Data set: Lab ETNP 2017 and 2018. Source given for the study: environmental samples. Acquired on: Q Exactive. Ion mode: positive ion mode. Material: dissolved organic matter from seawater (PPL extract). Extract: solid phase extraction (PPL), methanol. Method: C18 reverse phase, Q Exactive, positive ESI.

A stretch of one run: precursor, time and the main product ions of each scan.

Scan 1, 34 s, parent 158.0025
• <78.9972, 9>
• <88.9902, 3>
• <97.0076, 49>
• <100.0244, 2>
• <102.0219, 10>
• <106.9920, 43>
• <107.0007, 8>
• <120.0322, 4>
• <125.0025, 100>
• <128.0192, 3>
• <130.0167, 17>
• <134.9988, 6>
• <148.0281, 3>
• <153.0093, 5>

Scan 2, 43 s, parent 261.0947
• <80.9480, 12>
• <82.9450, 18>
• <84.9599, 3>
• <142.9009, 2>
• <157.0473, 2>
• <171.0634, 4>
• <190.9533, 2>
• <196.9687, 2>
• <214.9034, 6>
• <214.9794, 3>
• <231.0847, 2>
• <232.9147, 3>
• <243.1367, 1>
• <261.0952, 100>

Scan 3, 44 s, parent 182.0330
• <99.9798, 6>
• <117.9905, 92>
• <136.0011, 100>
• <141.0064, 11>
• <159.0171, 12>

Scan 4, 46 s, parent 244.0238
• <82.0139, 8>
• <100.0244, 38>
• <118.0349, 12>
• <120.8783, 1>
• <161.9701, 2>
• <179.9812, 96>
• <197.9918, 100>
• <202.9971, 15>
• <221.0078, 8>

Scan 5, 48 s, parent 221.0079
• <82.0139, 7>
• <100.0244, 44>
• <118.0350, 17>
• <147.1202, 2>
• <161.0962, 3>
• <174.9380, 4>
• <175.1121, 2>
• <179.9812, 89>
• <192.9484, 5>
• <197.9918, 100>
• <202.9975, 7>
• <203.1067, 2>
• <216.0029, 2>
• <221.0081, 4>

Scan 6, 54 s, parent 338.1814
• <88.0758, 32>
• <98.0602, 12>
• <101.0598, 9>
• <112.0758, 36>
• <118.0864, 22>
• <129.0546, 8>
• <130.0865, 8>
• <132.1019, 21>
• <144.1020, 24>
• <160.0969, 20>
• <174.1127, 27>
• <306.1528, 12>
• <320.1708, 31>
• <338.1843, 100>

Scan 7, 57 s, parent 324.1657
• <85.0287, 12>
• <87.0441, 20>
• <98.0601, 19>
• <116.0708, 10>
• <127.0390, 10>
• <130.0864, 87>
• <131.0705, 12>
• <160.0964, 13>
• <256.1183, 14>
• <274.1288, 24>
• <288.1450, 26>
• <292.1393, 47>
• <306.1549, 100>
• <324.1703, 67>

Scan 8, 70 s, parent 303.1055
• <79.0544, 1>
• <85.0282, 1>
• <102.0919, 1>
• <107.0857, 1>
• <111.0442, 2>
• <112.0758, 2>
• <121.0653, 1>
• <152.0702, 1>
• <196.0961, 1>
• <259.1069, 2>
• <259.1653, 2>
• <271.0775, 2>
• <285.1216, 2>
• <303.1045, 100>

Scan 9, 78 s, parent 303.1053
• <75.0269, 1>
• <97.0292, 1>
• <150.0909, 1>
• <151.0760, 1>
• <157.1015, 1>
• <181.7783, 1>
• <193.1156, 1>
• <208.0972, 3>
• <213.1251, 2>
• <221.0812, 1>
• <259.1452, 2>
• <271.0803, 2>
• <285.1591, 2>
• <303.1046, 100>

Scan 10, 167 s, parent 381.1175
• <201.0912, 24>
• <208.0600, 29>
• <227.1055, 22>
• <243.1010, 20>
• <271.0971, 34>
• <289.1068, 25>
• <299.0926, 26>
• <317.1053, 48>
• <335.1200, 44>
• <345.0988, 45>
• <345.1467, 21>
• <363.1154, 100>
• <363.1542, 57>
• <364.1449, 33>

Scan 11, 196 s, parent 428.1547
• <255.1004, 20>
• <301.1071, 26>
• <319.1166, 20>
• <329.1021, 35>
• <329.1391, 22>
• <347.1129, 53>
• <365.1251, 34>
• <375.1049, 44>
• <375.1496, 30>
• <393.1162, 76>
• <393.1569, 21>
• <410.1492, 25>
• <411.1257, 43>
• <428.1603, 100>

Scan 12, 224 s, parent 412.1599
• <285.1124, 38>
• <303.1226, 27>
• <313.1074, 32>
• <313.1437, 27>
• <331.1176, 74>
• <349.1273, 52>
• <359.1122, 64>
• <359.1501, 30>
• <376.1437, 38>
• <377.1237, 100>
• <377.1660, 35>
• <394.1526, 62>
• <395.1321, 84>
• <412.1566, 51>

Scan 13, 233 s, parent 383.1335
• <215.1067, 46>
• <227.1067, 42>
• <231.1017, 53>
• <245.1168, 53>
• <255.1015, 51>
• <259.0968, 56>
• <273.1125, 68>
• <291.1237, 44>
• <301.1075, 89>
• <319.1183, 90>
• <337.1306, 51>
• <347.1138, 78>
• <365.1213, 84>
• <383.1292, 100>

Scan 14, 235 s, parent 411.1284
• <241.1226, 53>
• <257.1172, 61>
• <273.1126, 59>
• <301.1075, 71>
• <311.1277, 56>
• <329.1019, 57>
• <329.1391, 95>
• <347.1130, 100>
• <347.1505, 79>
• <365.1216, 62>
• <375.1002, 56>
• <375.1516, 67>
• <393.1205, 89>
• <393.1675, 97>

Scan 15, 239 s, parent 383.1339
• <203.1069, 46>
• <215.1067, 46>
• <231.1015, 53>
• <259.0970, 51>
• <273.1126, 65>
• <291.1233, 48>
• <301.1075, 79>
• <301.1436, 47>
• <319.1183, 100>
• <337.1290, 56>
• <347.1134, 77>
• <347.1504, 46>
• <365.1253, 88>
• <366.1604, 44>

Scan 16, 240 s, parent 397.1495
• <215.1072, 44>
• <227.1070, 51>
• <231.1015, 48>
• <241.1225, 51>
• <269.1173, 45>
• <273.1128, 63>
• <287.1281, 75>
• <315.1234, 83>
• <333.0973, 44>
• <333.1345, 87>
• <351.1445, 48>
• <361.1295, 90>
• <379.1428, 100>
• <397.1522, 88>

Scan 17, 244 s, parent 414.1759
• <273.1128, 25>
• <287.1281, 31>
• <301.1071, 20>
• <315.1230, 51>
• <333.0963, 29>
• <333.1341, 63>
• <343.1176, 29>
• <351.1067, 21>
• <351.1449, 38>
• <361.1285, 62>
• <379.1006, 36>
• <379.1396, 100>
• <382.1864, 63>
• <397.1530, 36>

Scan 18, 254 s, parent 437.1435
• <267.1026, 13>
• <285.1106, 12>
• <327.1206, 18>
• <331.1154, 12>
• <345.1320, 12>
• <355.1144, 14>
• <355.1567, 13>
• <373.1259, 28>
• <391.1399, 15>
• <401.1142, 17>
• <405.1225, 16>
• <419.1284, 31>
• <419.1763, 16>
• <437.1402, 100>

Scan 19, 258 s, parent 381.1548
• <215.1062, 37>
• <229.1223, 48>
• <243.1014, 37>
• <257.1171, 40>
• <271.1332, 47>
• <299.1281, 70>
• <317.1021, 42>
• <317.1390, 84>
• <335.1133, 38>
• <335.1515, 35>
• <345.1347, 67>
• <363.1076, 45>
• <363.1474, 81>
• <381.1577, 100>

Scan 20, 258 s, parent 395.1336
• <215.1067, 21>
• <243.1018, 21>
• <285.1102, 26>
• <303.1206, 25>
• <313.1045, 31>
• <313.1411, 30>
• <331.1151, 43>
• <331.1523, 27>
• <349.1264, 32>
• <359.1098, 25>
• <359.1476, 31>
• <377.1223, 41>
• <377.1608, 31>
• <395.1295, 100>

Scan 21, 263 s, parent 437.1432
• <299.1263, 13>
• <309.1467, 11>
• <313.1430, 12>
• <327.1208, 13>
• <345.1322, 14>
• <355.1154, 14>
• <355.1532, 21>
• <373.1240, 21>
• <373.1714, 12>
• <391.1381, 16>
• <401.1679, 15>
• <419.1265, 27>
• <419.1754, 16>
• <437.1395, 100>

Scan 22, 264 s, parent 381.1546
• <215.1066, 40>
• <229.1225, 53>
• <243.1019, 39>
• <243.1380, 35>
• <257.1171, 39>
• <271.1331, 57>
• <299.1279, 61>
• <317.1026, 41>
• <317.1393, 86>
• <335.1506, 46>
• <345.1342, 72>
• <363.1069, 41>
• <363.1476, 93>
• <381.1575, 100>

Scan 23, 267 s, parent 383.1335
• <215.1071, 32>
• <227.1070, 34>
• <231.1019, 37>
• <245.1173, 34>
• <259.0967, 40>
• <273.1125, 48>
• <301.1070, 46>
• <301.1439, 53>
• <319.1180, 62>
• <337.1290, 36>
• <347.1125, 46>
• <347.1498, 46>
• <365.1240, 58>
• <383.1281, 100>

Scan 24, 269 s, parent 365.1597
• <213.1273, 29>
• <227.1069, 30>
• <241.1227, 29>
• <255.1387, 29>
• <273.1128, 43>
• <283.1331, 37>
• <301.1079, 41>
• <301.1439, 62>
• <319.1184, 37>
• <319.1562, 34>
• <329.1393, 48>
• <347.1135, 54>
• <347.1529, 61>
• <365.1638, 100>

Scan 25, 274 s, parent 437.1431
• <239.1067, 16>
• <267.1026, 16>
• <327.1228, 17>
• <327.1590, 15>
• <345.1341, 19>
• <355.1174, 17>
• <355.1547, 20>
• <373.1245, 25>
• <373.1710, 21>
• <391.1331, 16>
• <401.1664, 20>
• <419.1354, 33>
• <419.1770, 20>
• <437.1374, 100>

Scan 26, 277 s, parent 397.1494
• <173.0965, 47>
• <199.1117, 49>
• <227.1067, 50>
• <231.1019, 46>
• <269.1173, 55>
• <273.1125, 53>
• <287.1280, 82>
• <315.1225, 89>
• <315.1588, 47>
• <319.1180, 47>
• <333.1335, 100>
• <361.1261, 76>
• <379.1364, 86>
• <397.1466, 95>

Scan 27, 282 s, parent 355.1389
• <157.1011, 45>
• <187.1117, 44>
• <203.1066, 61>
• <217.1224, 49>
• <227.1071, 48>
• <231.1016, 76>
• <245.1173, 86>
• <263.1268, 45>
• <273.1124, 74>
• <277.1077, 46>
• <291.1229, 100>
• <309.1315, 60>
• <319.1179, 72>
• <337.1293, 86>

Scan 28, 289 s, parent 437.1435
• <173.0960, 50>
• <281.1181, 53>
• <313.1443, 53>
• <327.1257, 59>
• <327.1595, 55>
• <355.1161, 62>
• <355.1544, 69>
• <373.1234, 75>
• <373.1715, 58>
• <383.1491, 50>
• <391.1330, 50>
• <401.1644, 92>
• <419.1339, 100>
• <419.1848, 84>

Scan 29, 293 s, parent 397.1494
• <227.1071, 46>
• <241.1225, 43>
• <245.1171, 43>
• <269.1175, 45>
• <273.1124, 59>
• <287.1282, 74>
• <315.1228, 58>
• <315.1590, 44>
• <319.1177, 41>
• <333.1332, 97>
• <351.1440, 58>
• <361.1281, 71>
• <379.1368, 97>
• <397.1470, 100>

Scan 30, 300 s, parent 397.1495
• <173.0962, 42>
• <199.1115, 45>
• <227.1069, 49>
• <229.1226, 44>
• <273.1123, 59>
• <287.1282, 60>
• <315.1226, 80>
• <315.1590, 51>
• <319.1183, 48>
• <333.1334, 100>
• <351.1434, 64>
• <361.1279, 77>
• <379.1340, 72>
• <397.1466, 86>

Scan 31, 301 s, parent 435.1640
• <223.1121, 8>
• <265.1224, 10>
• <283.1332, 11>
• <311.1281, 9>
• <325.1436, 13>
• <343.1540, 11>
• <353.1362, 11>
• <353.1762, 9>
• <357.1328, 9>
• <371.1493, 18>
• <389.1620, 11>
• <399.1417, 16>
• <417.1527, 25>
• <435.1699, 100>

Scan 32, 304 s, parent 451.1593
• <109.0648, 11>
• <211.1111, 10>
• <253.1227, 12>
• <281.1169, 12>
• <341.1377, 13>
• <369.1311, 15>
• <369.1688, 10>
• <387.1407, 20>
• <387.1845, 10>
• <405.1528, 11>
• <415.1364, 10>
• <415.1853, 11>
• <433.1426, 26>
• <451.1570, 100>

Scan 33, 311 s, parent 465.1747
• <123.0806, 45>
• <147.0804, 34>
• <173.0965, 40>
• <185.0959, 38>
• <253.1225, 43>
• <283.1334, 41>
• <295.1331, 37>
• <309.1494, 37>
• <355.1544, 50>
• <359.1490, 38>
• <383.1476, 69>
• <401.1608, 47>
• <429.1501, 60>
• <447.1660, 100>

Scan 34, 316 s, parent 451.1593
• <215.1062, 11>
• <267.1380, 11>
• <295.1303, 13>
• <327.1562, 11>
• <341.1367, 12>
• <369.1315, 16>
• <369.1709, 13>
• <387.1411, 20>
• <405.1507, 12>
• <415.1260, 11>
• <415.1735, 11>
• <433.1399, 22>
• <433.1881, 14>
• <451.1543, 100>

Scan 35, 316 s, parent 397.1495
• <227.1076, 53>
• <245.1169, 54>
• <273.1125, 53>
• <287.1285, 55>
• <287.1640, 49>
• <315.1229, 67>
• <315.1593, 61>
• <333.1332, 77>
• <333.1704, 57>
• <351.1441, 53>
• <361.1280, 60>
• <361.1657, 61>
• <379.1328, 66>
• <397.1454, 100>

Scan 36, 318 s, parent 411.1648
• <227.1075, 48>
• <245.1172, 47>
• <255.1383, 48>
• <259.1324, 46>
• <269.1176, 56>
• <283.1331, 50>
• <287.1280, 63>
• <301.1438, 71>
• <329.1387, 85>
• <333.1339, 57>
• <347.1490, 100>
• <375.1435, 79>
• <393.1531, 82>
• <411.1696, 80>

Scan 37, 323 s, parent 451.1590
• <253.1217, 14>
• <323.1248, 13>
• <327.1195, 12>
• <327.1543, 13>
• <341.1352, 15>
• <355.1521, 14>
• <369.1274, 15>
• <369.1718, 20>
• <387.1364, 17>
• <387.1872, 17>
• <397.1682, 13>
• <415.1721, 14>
• <433.1386, 29>
• <451.1537, 100>

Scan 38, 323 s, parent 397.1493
• <203.1068, 36>
• <245.1171, 36>
• <287.1283, 44>
• <291.1230, 34>
• <315.1226, 41>
• <315.1589, 47>
• <333.1330, 60>
• <333.1707, 46>
• <351.1441, 34>
• <361.1277, 36>
• <361.1653, 52>
• <379.1329, 52>
• <379.1829, 39>
• <397.1454, 100>

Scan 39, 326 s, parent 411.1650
• <269.1178, 45>
• <283.1333, 46>
• <287.1282, 57>
• <301.1439, 60>
• <315.1227, 49>
• <329.1385, 90>
• <333.1333, 52>
• <347.1492, 100>
• <349.2491, 59>
• <365.1597, 45>
• <375.1416, 71>
• <376.1446, 48>
• <393.1535, 90>
• <411.1699, 90>

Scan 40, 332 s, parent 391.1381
• <149.0235, 100>
• <167.0339, 10>
• <253.1226, 7>
• <267.1384, 8>
• <281.1539, 9>
• <299.1644, 7>
• <309.1486, 8>
• <327.1596, 13>
• <345.1334, 8>
• <345.1705, 9>
• <355.1555, 10>
• <373.1274, 12>
• <373.1664, 16>
• <391.1364, 71>

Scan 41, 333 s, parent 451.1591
• <187.1117, 53>
• <267.1378, 61>
• <295.1332, 64>
• <299.1281, 59>
• <313.1440, 69>
• <327.1562, 55>
• <341.1385, 65>
• <351.1594, 55>
• <369.1729, 99>
• <387.1360, 61>
• <387.1848, 89>
• <415.1801, 74>
• <433.1477, 100>
• <433.1984, 83>

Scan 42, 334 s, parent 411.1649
• <227.1073, 38>
• <241.1227, 42>
• <255.1386, 37>
• <269.1175, 37>
• <287.1280, 56>
• <301.1438, 45>
• <329.1385, 55>
• <333.1335, 38>
• <347.1493, 82>
• <365.1614, 43>
• <375.1439, 65>
• <393.1525, 70>
• <394.1531, 46>
• <411.1683, 100>

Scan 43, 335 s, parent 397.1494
• <241.1229, 52>
• <245.1174, 49>
• <255.1390, 48>
• <287.1278, 48>
• <315.1225, 47>
• <315.1590, 73>
• <333.1333, 58>
• <333.1702, 69>
• <361.1268, 49>
• <361.1659, 64>
• <362.1673, 46>
• <379.1331, 54>
• <379.1822, 50>
• <397.1465, 100>

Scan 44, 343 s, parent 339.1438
• <187.1121, 45>
• <215.1073, 51>
• <229.1226, 53>
• <233.1171, 45>
• <247.1323, 40>
• <257.1178, 42>
• <275.1282, 70>
• <293.1389, 56>
• <303.1227, 51>
• <303.1596, 42>
• <321.1336, 72>
• <321.1702, 53>
• <322.1722, 83>
• <339.1411, 100>

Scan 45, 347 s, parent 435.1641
• <109.0650, 8>
• <227.1067, 9>
• <283.1332, 10>
• <297.1490, 10>
• <311.1274, 9>
• <325.1429, 9>
• <353.1751, 11>
• <371.1470, 12>
• <371.1903, 12>
• <389.1577, 12>
• <399.1874, 11>
• <417.1458, 17>
• <417.1940, 13>
• <435.1624, 100>

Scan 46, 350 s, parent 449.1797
• <109.0649, 39>
• <157.1016, 38>
• <159.0804, 37>
• <225.1275, 38>
• <253.1227, 37>
• <297.1490, 38>
• <307.1324, 38>
• <339.1588, 48>
• <367.1515, 44>
• <385.1628, 52>
• <387.1803, 41>
• <413.1519, 43>
• <413.1983, 39>
• <431.1685, 100>

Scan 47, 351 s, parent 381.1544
• <229.1224, 37>
• <243.1379, 32>
• <271.1324, 43>
• <289.1429, 37>
• <299.1269, 41>
• <299.1629, 33>
• <317.1373, 53>
• <317.1739, 39>
• <335.1478, 37>
• <345.1320, 44>
• <345.1696, 31>
• <363.1425, 53>
• <363.1801, 35>
• <381.1519, 100>

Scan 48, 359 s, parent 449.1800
• <107.0858, 8>
• <149.0962, 8>
• <157.1016, 10>
• <159.0808, 8>
• <173.0964, 10>
• <325.1441, 11>
• <339.1593, 10>
• <343.1542, 11>
• <367.1508, 10>
• <385.1631, 14>
• <403.1753, 10>
• <413.1544, 11>
• <431.1685, 21>
• <449.1849, 100>

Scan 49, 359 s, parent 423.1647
• <157.1015, 18>
• <215.1069, 17>
• <253.1232, 17>
• <271.1326, 17>
• <299.1271, 19>
• <313.1432, 23>
• <341.1379, 22>
• <341.1746, 19>
• <359.1482, 32>
• <377.1592, 19>
• <387.1852, 24>
• <405.1474, 32>
• <405.1925, 18>
• <423.1621, 100>

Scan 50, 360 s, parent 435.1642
• <109.0650, 7>
• <119.0856, 8>
• <227.1069, 8>
• <283.1312, 8>
• <311.1620, 7>
• <325.1411, 9>
• <353.1771, 11>
• <371.1451, 13>
• <371.1882, 11>
• <389.1543, 9>
• <399.1854, 12>
• <417.1446, 15>
• <417.1915, 12>
• <435.1601, 100>

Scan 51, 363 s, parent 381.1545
• <171.1164, 38>
• <229.1227, 43>
• <243.1382, 42>
• <271.1331, 52>
• <299.1280, 43>
• <299.1646, 52>
• <317.1384, 69>
• <317.1750, 53>
• <335.1488, 42>
• <345.1328, 46>
• <345.1700, 52>
• <363.1432, 60>
• <363.1806, 60>
• <381.1522, 100>

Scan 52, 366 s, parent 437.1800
• <107.0856, 38>
• <109.0646, 41>
• <173.0957, 39>
• <187.1116, 39>
• <241.1228, 39>
• <267.1383, 41>
• <327.1599, 53>
• <331.1566, 39>
• <355.1543, 54>
• <359.1488, 40>
• <373.1614, 65>
• <391.1790, 44>
• <401.1554, 60>
• <419.1690, 100>

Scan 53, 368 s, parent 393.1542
• <241.1229, 14>
• <269.1536, 13>
• <283.1330, 15>
• <283.1693, 14>
• <301.1434, 16>
• <311.1274, 13>
• <311.1640, 15>
• <329.1379, 16>
• <329.1749, 19>
• <347.1487, 18>
• <357.1706, 17>
• <375.1427, 26>
• <375.1815, 24>
• <393.1520, 100>

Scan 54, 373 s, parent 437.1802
• <109.0648, 17>
• <225.1281, 16>
• <253.1236, 16>
• <267.1377, 19>
• <281.1540, 16>
• <309.1484, 15>
• <313.1434, 21>
• <327.1582, 15>
• <355.1544, 21>
• <373.1623, 26>
• <391.1762, 18>
• <401.1539, 19>
• <419.1676, 26>
• <437.1853, 100>

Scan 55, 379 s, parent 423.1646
• <173.0961, 17>
• <189.0911, 17>
• <243.1390, 16>
• <285.1480, 18>
• <299.1645, 19>
• <313.1808, 16>
• <341.1758, 23>
• <359.1442, 20>
• <359.1891, 29>
• <377.1592, 16>
• <387.1833, 25>
• <405.1453, 31>
• <405.2009, 23>
• <423.1584, 100>

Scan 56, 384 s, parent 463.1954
• <107.0856, 51>
• <109.0650, 53>
• <133.1012, 54>
• <135.0805, 49>
• <187.1122, 55>
• <209.1324, 51>
• <265.1219, 52>
• <339.1589, 50>
• <367.1536, 48>
• <399.1758, 77>
• <399.2188, 52>
• <401.1938, 55>
• <427.1751, 59>
• <445.1827, 100>

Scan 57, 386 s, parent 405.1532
• <157.1019, 7>
• <281.1534, 9>
• <295.1693, 8>
• <323.1651, 9>
• <327.1596, 8>
• <341.1378, 8>
• <341.1751, 17>
• <345.1708, 8>
• <359.1456, 8>
• <359.1878, 12>
• <369.1695, 12>
• <387.1358, 11>
• <387.1830, 19>
• <405.1518, 100>

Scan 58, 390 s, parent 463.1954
• <95.0493, 40>
• <107.0853, 50>
• <119.0857, 52>
• <123.0805, 51>
• <159.1168, 41>
• <161.0962, 38>
• <211.1118, 40>
• <339.1590, 39>
• <385.1648, 39>
• <399.1780, 56>
• <417.1926, 46>
• <427.1720, 39>
• <427.2146, 42>
• <445.1822, 100>

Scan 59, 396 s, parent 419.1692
• <135.0800, 6>
• <157.1012, 6>
• <295.1320, 8>
• <327.1585, 7>
• <337.1794, 7>
• <341.1736, 7>
• <355.1559, 8>
• <355.1905, 9>
• <373.1616, 10>
• <383.1409, 6>
• <383.1905, 8>
• <401.1522, 15>
• <401.2027, 12>
• <419.1658, 100>

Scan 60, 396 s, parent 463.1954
• <95.0858, 54>
• <105.0702, 47>
• <107.0856, 60>
• <109.0649, 53>
• <119.0854, 57>
• <121.1015, 51>
• <135.0805, 57>
• <157.1012, 58>
• <255.1383, 47>
• <339.1596, 49>
• <381.1683, 53>
• <399.1768, 84>
• <427.1706, 74>
• <445.1794, 100>

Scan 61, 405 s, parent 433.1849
• <157.1018, 6>
• <173.0963, 6>
• <241.1234, 6>
• <281.1536, 6>
• <309.1487, 6>
• <323.1640, 6>
• <341.1750, 6>
• <351.1588, 7>
• <369.1678, 13>
• <397.1633, 6>
• <401.1590, 7>
• <415.1707, 14>
• <415.2148, 6>
• <433.1888, 100>

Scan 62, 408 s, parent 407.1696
• <283.1332, 15>
• <297.1485, 12>
• <297.1852, 12>
• <315.1592, 14>
• <325.1433, 14>
• <325.1807, 15>
• <343.1553, 17>
• <343.1892, 16>
• <361.1638, 19>
• <371.1445, 15>
• <371.1883, 16>
• <389.1526, 23>
• <389.2038, 20>
• <407.1677, 100>

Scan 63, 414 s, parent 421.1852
• <131.0858, 10>
• <145.1015, 11>
• <241.1234, 11>
• <269.1533, 10>
• <297.1487, 11>
• <311.1642, 14>
• <329.1753, 11>
• <343.1542, 14>
• <357.1695, 21>
• <357.2068, 10>
• <385.1601, 14>
• <403.1720, 25>
• <403.2155, 10>
• <421.1896, 100>

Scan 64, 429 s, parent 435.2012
• <105.0700, 37>
• <109.0649, 46>
• <121.1015, 41>
• <145.1016, 39>
• <157.1016, 41>
• <171.1167, 43>
• <175.1120, 38>
• <311.1637, 42>
• <339.1597, 45>
• <353.1755, 50>
• <357.1703, 44>
• <371.1851, 54>
• <399.1791, 54>
• <417.1919, 100>

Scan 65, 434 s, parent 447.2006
• <95.0855, 42>
• <107.0857, 48>
• <109.0649, 62>
• <119.0856, 55>
• <133.1012, 52>
• <157.1012, 59>
• <159.0808, 50>
• <173.0963, 45>
• <221.1328, 52>
• <383.1844, 46>
• <385.1992, 45>
• <401.1955, 51>
• <411.1791, 61>
• <429.1858, 100>

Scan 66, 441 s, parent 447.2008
• <107.0855, 9>
• <119.0859, 8>
• <133.1014, 9>
• <145.1015, 10>
• <159.1173, 7>
• <185.1326, 8>
• <323.1652, 9>
• <365.1737, 8>
• <383.1843, 10>
• <401.1939, 9>
• <411.1750, 8>
• <411.2229, 8>
• <429.1891, 21>
• <447.2056, 100>

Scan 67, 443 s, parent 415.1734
• <105.0701, 37>
• <107.0856, 38>
• <109.0648, 36>
• <133.1014, 38>
• <225.1283, 37>
• <307.1706, 38>
• <311.1638, 36>
• <325.1816, 51>
• <339.1588, 36>
• <353.1752, 65>
• <371.1852, 57>
• <381.1685, 53>
• <399.1765, 100>
• <399.2201, 45>

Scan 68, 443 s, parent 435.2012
• <107.0856, 11>
• <109.0650, 9>
• <119.0858, 9>
• <121.1012, 12>
• <145.1013, 9>
• <171.1167, 10>
• <283.1694, 9>
• <325.1793, 11>
• <343.1902, 11>
• <353.1747, 9>
• <371.1870, 9>
• <403.1747, 10>
• <417.1863, 19>
• <435.2072, 100>

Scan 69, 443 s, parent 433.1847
• <93.0699, 7>
• <105.0700, 7>
• <107.0856, 8>
• <109.0646, 7>
• <147.0803, 7>
• <253.1224, 7>
• <281.1529, 8>
• <323.1630, 7>
• <369.2066, 11>
• <397.2003, 8>
• <401.1563, 7>
• <415.1726, 8>
• <415.2213, 11>
• <433.1832, 100>

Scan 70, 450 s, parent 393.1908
• <107.0855, 21>
• <133.1013, 22>
• <149.0236, 22>
• <157.1013, 21>
• <187.1120, 21>
• <269.1548, 25>
• <283.1700, 22>
• <311.1642, 23>
• <315.1577, 25>
• <329.1750, 46>
• <333.1700, 21>
• <357.1690, 35>
• <375.1799, 52>
• <393.1959, 100>

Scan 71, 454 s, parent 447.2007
• <119.0858, 10>
• <121.1013, 13>
• <159.1168, 11>
• <171.1168, 10>
• <185.1326, 9>
• <187.1113, 10>
• <199.1122, 11>
• <365.1745, 11>
• <383.1835, 11>
• <383.2230, 11>
• <411.1773, 10>
• <415.1737, 11>
• <429.1842, 19>
• <447.2052, 100>

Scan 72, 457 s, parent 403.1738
• <95.0855, 6>
• <107.0855, 5>
• <121.1011, 5>
• <135.0806, 5>
• <157.1017, 5>
• <311.1640, 7>
• <325.1800, 5>
• <339.1951, 6>
• <357.2068, 7>
• <367.1916, 6>
• <371.1483, 6>
• <385.1623, 7>
• <385.2038, 13>
• <403.1728, 100>

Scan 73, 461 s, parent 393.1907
• <107.0856, 26>
• <145.1010, 21>
• <159.0810, 20>
• <159.1170, 21>
• <269.1537, 31>
• <287.1649, 22>
• <311.1639, 25>
• <315.1595, 37>
• <329.1750, 34>
• <347.1860, 22>
• <357.1693, 33>
• <375.1805, 46>
• <376.1830, 20>
• <393.1953, 100>

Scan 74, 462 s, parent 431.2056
• <95.0855, 45>
• <121.1013, 51>
• <161.0965, 42>
• <173.0958, 47>
• <177.0913, 44>
• <311.1665, 43>
• <325.1796, 49>
• <353.1741, 42>
• <367.1904, 72>
• <367.2294, 43>
• <369.2062, 44>
• <385.2011, 55>
• <395.1832, 52>
• <413.1937, 100>

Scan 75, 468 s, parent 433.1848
• <93.0699, 9>
• <107.0855, 9>
• <109.0649, 9>
• <121.1010, 12>
• <135.0801, 8>
• <145.1012, 10>
• <163.0751, 8>
• <199.1116, 7>
• <353.2124, 8>
• <369.2075, 12>
• <397.2025, 10>
• <401.1566, 8>
• <415.2130, 15>
• <433.1784, 100>

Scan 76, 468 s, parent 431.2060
• <105.0700, 42>
• <119.0856, 43>
• <121.1011, 47>
• <123.0805, 42>
• <145.1018, 41>
• <157.1013, 38>
• <159.0804, 40>
• <159.1174, 42>
• <171.1170, 39>
• <197.1330, 37>
• <367.1905, 64>
• <385.1989, 38>
• <395.2239, 37>
• <413.1945, 100>

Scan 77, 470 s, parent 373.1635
• <95.0857, 5>
• <133.1012, 5>
• <157.1012, 4>
• <197.1326, 4>
• <267.1384, 4>
• <281.1534, 5>
• <295.1693, 5>
• <309.1854, 7>
• <327.1585, 6>
• <327.1962, 5>
• <337.1798, 4>
• <355.1547, 8>
• <355.1911, 10>
• <373.1623, 100>

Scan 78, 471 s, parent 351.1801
• <145.1015, 24>
• <213.1274, 22>
• <227.1430, 24>
• <231.1390, 20>
• <245.1540, 26>
• <259.1700, 27>
• <269.1534, 28>
• <273.1483, 26>
• <287.1643, 49>
• <305.1731, 26>
• <315.1584, 32>
• <333.1693, 58>
• <333.2057, 22>
• <351.1780, 100>

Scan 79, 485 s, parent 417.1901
• <95.0855, 8>
• <107.0854, 8>
• <119.0854, 7>
• <133.1011, 7>
• <145.1006, 6>
• <157.1013, 8>
• <171.1166, 8>
• <285.1483, 8>
• <313.1796, 9>
• <381.1691, 7>
• <385.1624, 7>
• <399.1717, 13>
• <399.2228, 12>
• <417.1883, 100>

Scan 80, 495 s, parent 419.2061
• <109.1014, 11>
• <119.0855, 11>
• <121.1010, 12>
• <133.1015, 11>
• <159.1171, 11>
• <173.0966, 15>
• <199.1480, 11>
• <211.1479, 12>
• <295.1701, 11>
• <355.1908, 11>
• <359.1848, 11>
• <373.2015, 12>
• <401.1943, 16>
• <419.2107, 100>

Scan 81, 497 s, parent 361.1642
• <119.0857, 11>
• <133.1013, 11>
• <171.1166, 11>
• <269.1535, 10>
• <283.1696, 13>
• <297.1852, 16>
• <301.1801, 13>
• <315.1589, 18>
• <315.1961, 16>
• <325.1432, 10>
• <325.1801, 16>
• <343.1528, 16>
• <343.1909, 27>
• <361.1620, 100>

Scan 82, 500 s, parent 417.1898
• <109.1013, 7>
• <133.1013, 8>
• <135.0804, 7>
• <157.1015, 7>
• <159.1173, 10>
• <209.1328, 8>
• <311.1642, 8>
• <325.1793, 7>
• <339.1964, 7>
• <353.2121, 7>
• <373.2005, 8>
• <399.1770, 10>
• <399.2172, 12>
• <417.1871, 100>

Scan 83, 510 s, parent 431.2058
• <107.0856, 10>
• <119.0856, 8>
• <121.1013, 8>
• <145.1017, 8>
• <157.1011, 8>
• <161.0961, 8>
• <169.1015, 7>
• <173.0962, 7>
• <199.1118, 8>
• <293.1530, 8>
• <385.2379, 10>
• <413.1945, 16>
• <413.2384, 7>
• <431.2096, 100>

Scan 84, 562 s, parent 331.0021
• <98.9842, 100>
• <100.9884, 3>
• <107.0857, 2>
• <133.1012, 2>
• <171.1170, 3>
• <174.9923, 5>
• <176.9893, 9>
• <211.1480, 2>
• <229.1229, 2>
• <267.1747, 2>
• <271.1692, 3>
• <285.1849, 5>
• <295.1689, 2>
• <313.1801, 7>

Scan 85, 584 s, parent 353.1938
• <83.0858, 6>
• <95.0853, 6>
• <107.0856, 11>
• <109.1012, 10>
• <119.0853, 8>
• <121.1012, 11>
• <123.0806, 9>
• <139.0748, 6>
• <157.1013, 7>
• <159.1167, 8>
• <173.0962, 7>
• <173.1331, 9>
• <335.1587, 7>
• <353.1898, 100>

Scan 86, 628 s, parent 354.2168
• <192.1358, 14>
• <318.2405, 100>
• <354.2172, 25>

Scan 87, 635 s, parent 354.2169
• <178.0839, 20>
• <318.2405, 100>
• <354.2174, 27>

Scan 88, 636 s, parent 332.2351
• <81.0700, 1>
• <91.0543, 100>
• <95.0855, 2>
• <119.0854, 2>
• <121.1010, 2>
• <135.1167, 1>
• <233.2263, 1>
• <240.2687, 58>
• <279.2318, 1>
• <296.2575, 1>

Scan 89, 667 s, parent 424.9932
• <81.0701, 17>
• <89.0593, 6>
• <93.0700, 6>
• <95.0857, 16>
• <107.0856, 11>
• <109.1012, 15>
• <123.0803, 9>
• <123.1169, 7>
• <135.1174, 7>
• <137.0962, 7>
• <149.1329, 7>
• <151.0754, 10>
• <368.8839, 6>
• <424.9945, 100>

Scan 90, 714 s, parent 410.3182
• <78.0610, 1>
• <86.0906, 1>
• <93.0975, 1>
• <176.9245, 1>
• <227.1064, 18>
• <283.1393, 3>
• <283.1695, 35>
• <298.1932, 7>
• <339.2322, 100>
• <354.2561, 39>
• <395.2950, 60>
• <410.3183, 52>

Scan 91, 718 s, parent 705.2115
• <91.0574, 100>
• <167.0555, 28>
• <223.0643, 39>
• <285.0091, 30>
• <287.0067, 32>
• <299.0610, 41>
• <300.0623, 34>
• <301.0602, 40>
• <355.0706, 30>
• <356.0713, 45>
• <357.0686, 55>
• <358.0687, 44>
• <360.0292, 33>
• <361.0263, 45>
